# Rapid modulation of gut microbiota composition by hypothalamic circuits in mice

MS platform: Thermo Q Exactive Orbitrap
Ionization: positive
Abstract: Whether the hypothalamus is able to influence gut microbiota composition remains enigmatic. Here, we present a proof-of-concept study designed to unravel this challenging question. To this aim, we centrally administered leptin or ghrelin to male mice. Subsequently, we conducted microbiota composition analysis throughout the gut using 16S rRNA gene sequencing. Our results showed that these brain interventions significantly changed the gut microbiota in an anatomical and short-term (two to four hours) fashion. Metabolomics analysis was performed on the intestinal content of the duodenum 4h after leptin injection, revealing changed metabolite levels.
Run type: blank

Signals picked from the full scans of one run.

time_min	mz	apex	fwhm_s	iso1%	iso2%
20.86	313.9606	6.4e4	26	-	-
20.86	140.0015	6.0e4	32	-	-
20.86	312.9424	5.7e4	38	-	-
20.86	296.9705	5.1e4	32	-	-
20.86	213.0181	4.5e4	38	-	-
20.86	82.0526	4.2e4	45	-	-
20.86	329.9327	3.8e4	58	-	-
20.86	222.9985	3.6e4	64	-	-
20.86	295.9411	3.1e4	64	-	-
20.86	185.0234	2.6e4	35	-	-
20.86	241.0493	2.4e4	35	-	-
20.86	340.9213	2.4e4	22	-	-
20.86	264.0248	2.4e4	83	-	-
20.86	142.9760	2.4e4	58	-	-
20.86	200.0230	2.3e4	54	-	-
20.86	198.0106	2.3e4	42	-	-
20.86	288.9215	2.3e4	48	-	-
20.86	255.9438	2.1e4	29	-	-
20.86	302.9138	2.1e4	42	-	-
20.86	235.9840	1.8e4	54	-	-
20.86	243.9583	1.8e4	67	-	-
20.86	303.9518	1.7e4	38	-	-
20.86	234.9500	1.6e4	26	-	-
20.86	260.0009	1.6e4	54	-	-
20.86	222.1485	1.2e4	22	-	-
20.86	146.1651	1.0e4	22	-	-
20.92	102.0338	1.2e5	38	-	-
20.92	122.5471	8.4e4	48	-	-
20.92	83.0409	6.1e4	22	-	-
20.92	171.0056	5.6e4	38	-	-
20.92	305.9116	2.7e4	45	-	-
20.92	261.9608	2.4e4	32	-	-
20.92	323.9311	2.3e4	26	-	-
20.92	84.9594	1.8e4	48	-	-
20.92	102.5355	1.8e4	26	-	-
20.92	321.8846	1.7e4	42	-	-
20.92	117.0739	1.7e4	251	-	-
20.92	195.9795	1.6e4	45	-	-
20.92	326.9583	1.6e4	42	-	-
20.92	310.9860	1.5e4	13	-	-
